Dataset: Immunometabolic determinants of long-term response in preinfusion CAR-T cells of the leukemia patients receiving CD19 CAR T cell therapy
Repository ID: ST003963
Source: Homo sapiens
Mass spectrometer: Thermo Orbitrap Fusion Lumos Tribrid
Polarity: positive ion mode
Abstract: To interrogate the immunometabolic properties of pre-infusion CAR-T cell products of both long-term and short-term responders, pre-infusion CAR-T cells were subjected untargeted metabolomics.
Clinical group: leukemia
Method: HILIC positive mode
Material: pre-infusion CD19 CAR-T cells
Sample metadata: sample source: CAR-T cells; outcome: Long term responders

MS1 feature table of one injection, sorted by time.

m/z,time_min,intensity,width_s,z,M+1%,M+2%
625.1534,7.23,5.9e5,7,-,-,-
479.1115,7.23,4.9e5,3,-,-,-
457.1300,7.23,4.5e5,3,-,-,-
383.0372,7.23,4.4e5,3,-,-,-
341.0285,7.23,3.6e5,8,-,-,-
239.0918,7.23,3.4e5,13,-,-,-
707.1560,7.23,3.2e5,7,-,-,-
368.0474,7.23,3.1e5,11,-,-,-
465.0402,7.23,2.2e5,4,-,-,-
423.0319,7.23,2.2e5,9,-,-,-
367.0689,7.23,2.1e5,9,-,-,-
239.1246,7.23,1.9e5,7,-,-,-
561.1147,7.23,1.8e5,3,-,-,-
299.0440,7.23,1.6e5,8,-,-,-
387.0549,7.23,1.4e5,10,-,-,-
505.0346,7.23,1.3e5,8,-,-,-
601.1088,7.23,1.2e5,5,-,-,-
97.0760,7.24,3.6e5,16,-,-,-
239.0950,7.24,3.2e5,4,-,-,-
329.1573,7.24,1.8e5,11,-,-,-
74.0964,7.25,1.2e6,5,-,-,-
217.1047,7.25,4.7e5,13,1,9,-
124.0869,7.25,3.9e5,2,-,-,-
262.9815,7.25,1.9e5,10,-,-,-
107.9667,7.26,1.5e5,10,-,-,-
450.0507,7.26,1.3e5,11,-,-,-
338.8700,7.27,1.2e5,8,-,-,-
124.0869,7.30,3.7e5,3,-,-,-
95.0603,7.32,3.1e5,17,-,-,-
302.9396,7.32,2.8e5,7,-,-,-
80.0494,7.32,1.8e5,40,-,-,-
403.0289,7.32,1.2e5,9,-,-,-
81.0446,7.34,2.8e5,12,-,-,-
310.1148,7.34,1.2e5,43,-,-,-
118.0862,7.35,9.3e5,21,-,-,-
117.0658,7.35,5.0e5,7,-,-,-
104.0706,7.35,2.6e5,37,-,-,-
95.0603,7.35,2.5e5,9,-,-,-
111.0552,7.35,2.3e5,21,-,-,-
261.1045,7.35,2.1e5,7,-,-,-
99.0745,7.35,2.0e5,6,-,-,-
261.0753,7.35,2.0e5,2,-,-,-
259.0725,7.35,1.6e5,5,-,-,-
115.0865,7.36,8.6e5,23,-,-,-
737.2848,7.36,5.5e5,4,1,33,20
759.2664,7.36,4.4e5,4,1,29,-
277.0619,7.36,3.1e5,5,-,-,-
781.2486,7.36,3.0e5,5,1,38,24
237.0907,7.36,2.8e5,5,-,-,-
523.1651,7.36,1.9e5,5,-,-,-
178.2853,7.36,1.6e5,4,-,-,-
157.1335,7.36,1.1e5,13,-,-,-
245.1142,7.37,1.1e5,4,-,-,-
83.0603,7.44,5.6e5,5,-,-,-
127.0866,7.44,3.4e5,34,-,-,-
111.0552,7.44,2.2e5,5,-,-,-
87.0916,7.45,6.2e5,6,-,-,-
244.9541,7.45,1.5e5,10,-,-,-
271.9730,7.45,1.2e5,10,-,-,-
85.0760,7.46,2.6e5,5,-,-,-
128.1182,7.46,1.5e5,3,-,-,-
338.8699,7.48,1.3e5,17,-,-,-
124.0869,7.53,7.4e5,8,-,-,-
326.9761,7.53,1.4e5,14,-,-,-
74.0964,7.54,1.2e6,25,-,-,-
130.1590,7.54,7.9e5,34,-,-,-
83.0603,7.54,5.4e5,5,-,-,-
124.0523,7.54,4.0e5,34,-,-,-
97.0760,7.54,3.9e5,10,-,-,-
123.0553,7.54,3.6e5,44,-,-,-
302.9397,7.54,3.4e5,17,1,16,13
96.0443,7.54,3.0e5,5,-,-,-
142.9481,7.54,2.3e5,25,-,-,-
107.9668,7.54,2.2e5,17,-,-,-
164.9300,7.54,1.7e5,25,-,-,-
380.9169,7.54,1.5e5,16,1,23,-
404.9533,7.54,1.1e5,13,-,-,-
267.0092,7.54,1.0e5,17,-,-,-
87.0916,7.55,5.5e5,8,-,-,-
96.0443,7.59,3.2e5,7,-,-,-
97.0760,7.62,3.4e5,8,-,-,-
134.0188,7.62,2.1e5,8,-,-,-
111.0552,7.62,2.0e5,19,-,-,-
132.0655,7.63,4.3e5,7,-,-,-
90.0549,7.64,1.6e5,7,-,-,-
87.0916,7.65,5.2e5,7,-,-,-
124.0523,7.65,3.1e5,4,-,-,-
146.0924,7.65,1.9e5,5,-,-,-
124.0869,7.66,8.0e5,4,-,-,-
132.0767,7.66,6.5e5,6,-,-,-
83.0603,7.66,5.2e5,6,-,-,-
81.0447,7.66,2.9e5,19,-,-,-
242.1153,7.67,3.5e5,12,-,-,-
188.1030,7.67,1.9e5,9,1,10,-
162.9069,7.71,1.1e5,23,-,-,-
118.0862,7.72,7.0e5,9,-,-,-
83.0603,7.72,4.9e5,3,-,-,-
124.0523,7.72,3.2e5,4,-,-,-
96.0443,7.72,2.8e5,5,-,-,-
95.0603,7.72,2.3e5,15,-,-,-
101.0709,7.72,2.3e5,48,-,-,-
122.0812,7.72,2.3e5,18,-,-,-
124.0869,7.73,4.9e5,3,-,-,-
87.0917,7.77,4.8e5,7,-,-,-
159.1128,7.78,9.2e5,14,-,-,-
83.0603,7.78,4.6e5,4,-,-,-
225.2075,7.78,3.9e5,17,-,-,-
96.0443,7.78,2.7e5,14,-,-,-
195.0798,7.79,2.3e5,4,-,-,-
217.0618,7.79,2.0e5,4,-,-,-
120.0655,7.82,1.9e5,3,-,-,-
124.0869,7.84,8.6e5,5,-,-,-
164.0294,7.85,1.3e5,6,-,-,-
120.0655,7.86,2.9e5,2,-,-,-
160.1331,7.88,1.6e5,8,1,15,-
120.0655,7.92,6.3e5,5,1,4,-
122.0964,7.92,5.4e5,10,-,-,-
247.0578,7.92,2.4e5,5,-,-,-
129.0658,7.92,1.9e5,8,-,-,-
269.0398,7.92,1.6e5,7,-,-,-
174.0873,7.92,1.3e5,7,-,-,-
130.1590,7.93,8.6e5,14,-,-,-
97.0760,7.93,3.7e5,13,-,-,-
423.0643,7.93,3.2e5,7,1,14,30
359.1248,7.93,3.2e5,6,1,14,-
447.1085,7.93,3.0e5,7,-,-,-
381.0793,7.93,2.2e5,5,-,-,-
450.0831,7.93,2.0e5,7,1,14,-
363.0902,7.93,2.0e5,5,-,-,-
406.1320,7.93,2.0e5,5,1,16,-
485.0641,7.93,1.9e5,7,1,15,-
430.1616,7.93,1.7e5,6,1,15,-
347.0941,7.93,1.7e5,5,-,-,-
351.0688,7.93,1.6e5,6,-,-,-
387.0874,7.93,1.5e5,5,-,-,-
349.1318,7.93,1.4e5,5,-,-,-
74.0600,7.93,1.3e5,11,-,-,-
102.0549,7.93,1.2e5,10,-,-,-
386.1241,7.93,1.1e5,4,-,-,-
325.1132,7.93,1.1e5,6,-,-,-
506.1453,7.93,1.0e5,5,-,-,-
104.0706,7.94,3.7e5,10,-,-,-
97.0284,7.94,1.4e5,8,-,-,-
360.1503,7.95,8.5e5,6,1,14,-
124.0869,7.95,8.5e5,3,-,-,-
90.0549,7.95,3.7e5,6,-,-,-
101.0597,7.95,1.1e5,5,-,-,-
343.1237,7.95,1.0e5,5,-,-,-
707.2207,7.97,1.5e5,6,1,26,-
83.0603,8.05,6.2e5,13,-,-,-
146.1176,8.05,5.6e5,8,-,-,-
87.0917,8.05,5.4e5,16,-,-,-
239.1061,8.05,2.9e5,16,-,-,-
261.0880,8.05,2.0e5,18,-,-,-
269.0398,8.05,1.3e5,4,-,-,-
291.0217,8.05,1.3e5,3,-,-,-
120.0032,8.05,1.1e5,4,-,-,-
130.1590,8.06,1.1e6,5,1,10,-
126.1365,8.06,5.6e5,27,1,7,-
104.9923,8.06,3.8e5,36,-,-,-
125.1073,8.06,3.1e5,17,1,10,-
334.1110,8.06,2.4e5,5,-,-,-
225.2075,8.06,2.4e5,20,-,-,-
203.2199,8.06,2.1e5,94,-,-,-
503.9081,8.06,1.3e5,4,-,-,-
420.0725,8.06,1.2e5,14,-,-,-
581.8851,8.06,1.2e5,2,-,-,-
124.0523,8.07,4.7e5,5,-,-,-
123.0553,8.07,4.4e5,13,-,-,-
97.0759,8.07,4.2e5,3,-,-,-
81.0447,8.07,2.4e5,99,-,-,-
312.1291,8.07,2.0e5,5,-,-,-
92.0369,8.07,1.3e5,31,-,-,-
186.9952,8.07,1.1e5,16,-,-,-
367.0277,8.07,1.1e5,5,-,-,-
122.0964,8.08,6.9e5,6,-,-,-
393.0535,8.08,2.6e5,9,1,15,37
162.9069,8.08,1.3e5,22,-,-,-
329.1572,8.08,1.1e5,43,-,-,-
264.1594,8.08,1.6e5,58,-,-,-
345.0457,8.09,1.5e5,7,-,-,-
261.1446,8.10,1.2e5,13,-,-,-
255.1010,8.11,3.4e5,6,-,-,-
80.1309,8.11,2.9e5,12,-,-,-
277.0829,8.11,2.9e5,6,-,-,-
138.0912,8.11,1.6e5,7,-,-,-
331.1430,8.11,1.5e5,14,1,28,-
337.0997,8.12,1.9e5,14,-,-,-
107.9668,8.12,1.6e5,10,-,-,-
257.0898,8.12,1.5e5,7,-,-,-
314.0848,8.12,1.2e5,5,-,-,-
97.0759,8.13,4.5e5,4,-,-,-
100.0756,8.13,2.6e5,27,-,-,-
302.9397,8.13,1.3e5,19,-,-,-
83.0603,8.14,6.2e5,7,-,-,-
330.1396,8.15,1.2e6,15,-,-,-
122.0964,8.15,7.0e5,6,-,-,-
96.0443,8.15,3.7e5,10,-,-,-
338.0507,8.15,2.7e5,8,-,-,-
97.0759,8.16,4.2e5,3,-,-,-
129.1022,8.16,3.7e5,18,-,-,-
252.1442,8.17,1.8e5,7,-,-,-
178.2839,8.17,1.3e5,7,-,-,-
110.0712,8.17,1.2e5,11,-,-,-
362.0952,8.17,1.0e5,8,-,-,-
197.1033,8.18,7.2e5,9,1,8,-
351.0688,8.18,1.7e5,14,-,-,-
295.1026,8.18,1.2e5,14,-,-,-
139.1229,8.18,1.2e5,39,-,-,-
84.0443,8.19,9.6e5,3,-,-,-
400.0508,8.19,2.2e5,8,-,-,-
83.0603,8.19,5.7e5,4,-,-,-
221.0186,8.19,4.3e5,8,-,-,-
104.1070,8.19,2.9e5,8,-,-,-
365.0695,8.19,1.8e5,9,-,-,-
296.0661,8.19,1.6e5,8,-,-,-
386.1241,8.19,1.1e5,18,-,-,-
288.0875,8.19,1.1e5,20,-,-,-
184.0733,8.19,1.0e5,8,-,-,-
592.1974,8.20,1.4e5,7,-,-,-
537.1944,8.20,1.2e5,7,-,-,-
241.0707,8.20,1.1e5,14,-,-,-
430.1617,8.21,2.3e5,20,1,23,-
448.1431,8.21,2.3e5,4,-,-,-
84.0444,8.22,1.3e6,4,1,5,-
124.0523,8.22,4.7e5,5,-,-,-
359.1245,8.22,3.9e5,40,-,-,-
169.0583,8.22,3.2e5,5,-,-,-
359.0914,8.22,1.3e5,5,-,-,-
503.1458,8.22,1.1e5,4,-,-,-
310.9993,8.22,1.0e5,7,-,-,-
191.0404,8.23,1.1e6,7,-,-,-
216.0631,8.23,4.0e5,8,-,-,-
238.0452,8.23,3.8e5,9,-,-,-
260.0270,8.23,1.9e5,9,-,-,-
455.0536,8.23,1.8e5,15,-,-,-
266.1728,8.23,1.7e5,43,-,-,-
166.0532,8.23,1.7e5,8,-,-,-
122.0812,8.24,5.3e5,16,-,-,-
124.0523,8.28,5.2e5,4,-,-,-
120.0808,8.28,1.1e5,44,-,-,-
123.0553,8.29,4.9e5,24,-,-,-
106.0498,8.29,4.4e5,5,-,-,-
150.0138,8.29,2.4e5,5,-,-,-
241.0233,8.29,1.3e5,18,-,-,-
164.9300,8.31,3.0e5,19,-,-,-
80.1309,8.31,2.9e5,20,-,-,-
158.1539,8.31,1.2e5,56,-,-,-
87.0916,8.32,4.9e5,4,-,-,-
236.9983,8.32,2.0e5,30,-,-,-
80.9478,8.32,1.2e5,23,-,-,-
130.1590,8.35,1.1e6,19,-,-,-
83.0603,8.35,6.5e5,12,-,-,-
288.2031,8.35,2.1e5,8,1,18,-
96.0443,8.36,3.5e5,6,-,-,-
133.0609,8.37,1.2e6,4,-,-,-
87.0916,8.37,5.1e5,6,-,-,-
97.0759,8.37,4.3e5,2,-,-,-
385.1288,8.37,4.2e5,6,-,-,-
405.2093,8.37,1.5e5,6,-,-,-
379.9858,8.37,1.5e5,7,-,-,-
140.0681,8.37,1.5e5,26,-,-,-
156.1131,8.37,1.0e5,44,-,-,-
203.0525,8.38,7.7e5,3,-,-,-
177.0247,8.39,2.5e5,7,-,-,-
96.0443,8.40,3.6e5,5,-,-,-
198.0526,8.41,3.4e5,7,-,-,-
195.0029,8.41,3.2e5,7,-,-,-
332.0954,8.41,2.3e5,8,-,-,-
260.0271,8.42,1.1e6,7,1,6,-
115.0865,8.42,8.9e5,28,-,-,-
198.0851,8.42,1.1e5,5,-,-,-
310.1143,8.42,1.7e5,15,-,-,-
124.0523,8.43,5.0e5,10,-,-,-
176.1030,8.43,2.1e5,5,-,-,-
159.0764,8.43,1.8e5,8,-,-,-
83.0603,8.44,5.7e5,7,-,-,-
379.0847,8.44,1.3e5,6,-,-,-
361.1830,8.47,1.4e5,7,-,-,-
122.0812,8.48,5.6e5,28,-,-,-
214.9692,8.49,1.1e6,5,1,3,-
87.0916,8.49,5.1e5,6,-,-,-
241.0297,8.49,2.4e5,8,-,-,-
334.9282,8.49,2.1e5,5,-,-,-
384.9673,8.49,1.2e5,4,-,-,-
367.1211,8.49,1.2e5,6,-,-,-
236.9512,8.49,1.1e5,5,-,-,-
406.9493,8.50,1.0e5,4,-,-,-
247.1290,8.50,2.1e5,7,1,18,-
126.1365,8.52,4.9e5,9,-,-,-
125.1073,8.52,2.9e5,75,-,-,-
137.0709,8.52,1.2e5,37,-,-,-
119.0896,8.53,1.6e5,92,-,-,-
384.1149,8.53,1.3e5,5,-,-,-
540.0500,8.53,1.2e5,5,-,-,-
562.0318,8.53,1.1e5,5,-,-,-
474.1730,8.53,1.1e5,4,-,-,-
393.0374,8.54,1.6e5,7,-,-,-
695.1327,8.55,2.8e5,5,1,24,-
229.2024,8.55,1.6e5,5,-,-,-
717.1145,8.56,2.3e5,5,1,28,-
121.0841,8.56,1.5e5,45,-,-,-
194.1175,8.56,1.4e5,89,-,-,-
204.0866,8.57,1.6e5,9,-,-,-
194.0673,8.57,1.1e5,6,-,-,-
349.1175,8.57,5.7e5,7,1,16,-
124.0523,8.57,4.7e5,9,-,-,-
364.0654,8.57,4.2e5,11,1,13,-
212.0778,8.57,3.9e5,7,-,-,-
266.0884,8.57,3.8e5,9,1,10,-
333.0865,8.57,3.5e5,5,1,14,-
355.0687,8.57,1.3e5,6,-,-,-
426.0479,8.57,1.2e5,7,-,-,-
345.0709,8.57,1.0e5,6,-,-,-
170.1651,8.58,9.0e5,6,1,10,-
83.0603,8.58,5.7e5,6,-,-,-
511.9928,8.58,2.0e5,7,-,-,-
87.0917,8.59,5.4e5,27,-,-,-
588.1102,8.59,2.4e5,6,-,-,-
490.0111,8.59,2.3e5,6,1,14,-
158.0125,8.59,2.3e5,39,-,-,-
106.0862,8.59,1.2e5,46,-,-,-
216.9849,8.59,1.1e5,6,-,-,-
96.0443,8.60,3.7e5,19,-,-,-
380.1485,8.60,2.7e5,5,1,21,-
183.0941,8.60,1.8e5,26,-,-,-
147.0223,8.60,1.6e5,26,-,-,-
248.1242,8.61,2.0e5,9,-,-,-
200.0231,8.61,1.3e5,31,-,-,-
228.0198,8.63,5.8e5,25,-,-,-
167.0896,8.63,3.3e5,113,-,-,-
130.1590,8.64,9.5e5,77,-,-,-
210.9931,8.64,4.9e5,22,-,-,-
460.1936,8.64,1.6e5,5,-,-,-
180.0880,8.64,1.2e5,5,-,-,-
162.0761,8.64,1.2e5,9,-,-,-
138.0580,8.64,1.1e5,36,-,-,-
186.9933,8.64,1.1e5,20,-,-,-
671.0602,8.65,1.4e5,5,1,23,-
369.0070,8.66,1.2e6,6,1,11,-
488.9657,8.66,1.8e5,5,-,-,-
693.0420,8.66,1.1e5,4,-,-,-
126.1365,8.66,5.2e5,17,1,7,-
466.9838,8.66,2.8e5,6,-,-,-
229.0038,8.66,2.7e5,30,-,-,-
649.0785,8.66,1.1e5,4,-,-,-
252.0197,8.67,9.7e5,43,-,-,-
83.0603,8.67,5.7e5,3,-,-,-
175.0714,8.67,3.7e5,7,-,-,-
97.0760,8.67,3.4e5,4,-,-,-
97.0283,8.67,3.0e5,6,-,-,-
393.1093,8.67,2.2e5,6,-,-,-
577.0436,8.67,1.1e5,4,-,-,-
140.0018,8.68,6.8e5,40,-,-,-
599.0257,8.68,1.1e5,5,-,-,-
181.0285,8.69,5.1e5,43,-,-,-
165.0509,8.69,2.2e5,43,-,-,-
394.9490,8.69,1.6e5,7,-,-,-
218.1136,8.69,1.1e5,8,-,-,-
206.1023,8.70,1.1e6,7,1,7,-
274.9904,8.70,5.8e5,6,1,9,-
200.0046,8.70,1.0e5,13,-,-,-
84.0443,8.71,1.0e6,2,-,-,-
251.0697,8.71,4.7e5,6,1,12,-
242.1864,8.71,2.2e5,4,-,-,-
188.0918,8.72,1.2e5,9,-,-,-
80.1309,8.73,2.9e5,190,-,-,-
139.9878,8.73,2.2e5,24,-,-,-
274.1875,8.73,1.7e5,4,-,-,-
170.0923,8.73,1.5e5,5,-,-,-
214.0062,8.73,1.1e5,2,-,-,-
192.0244,8.73,7.4e5,3,-,-,-
393.0183,8.73,3.7e5,3,-,-,-
311.9833,8.73,2.8e5,3,-,-,-
157.9746,8.73,2.5e5,21,-,-,-
227.0340,8.73,1.7e5,3,-,-,-
268.1404,8.73,1.4e5,4,-,-,-
472.0960,8.73,1.3e5,3,-,-,-
333.0606,8.73,1.0e5,2,-,-,-
142.9481,8.74,9.5e5,20,-,-,-
203.1502,8.74,5.2e5,3,-,-,-
262.9070,8.74,4.5e5,12,-,-,-
382.8658,8.74,2.1e5,2,-,-,-
490.9951,8.74,2.0e5,3,-,-,-
351.0333,8.74,1.5e5,2,-,-,-
314.1209,8.74,1.4e5,2,-,-,-
352.0551,8.74,1.3e5,3,-,-,-
283.9843,8.74,1.3e5,3,-,-,-
373.0150,8.74,1.2e5,2,-,-,-
330.0731,8.75,6.5e5,6,1,12,-
149.0574,8.75,2.1e5,4,-,-,-
496.1076,8.75,2.0e5,4,-,-,-
131.0338,8.75,1.6e5,4,-,-,-
346.9102,8.75,1.5e5,2,-,-,-
85.0284,8.75,1.4e5,4,-,-,-
240.9251,8.75,1.3e5,18,-,-,-
290.0014,8.75,1.3e5,5,-,-,-
301.9571,8.75,1.3e5,5,-,-,-
381.9611,8.76,1.2e5,5,-,-,-
358.8761,8.78,5.7e5,9,-,-,-
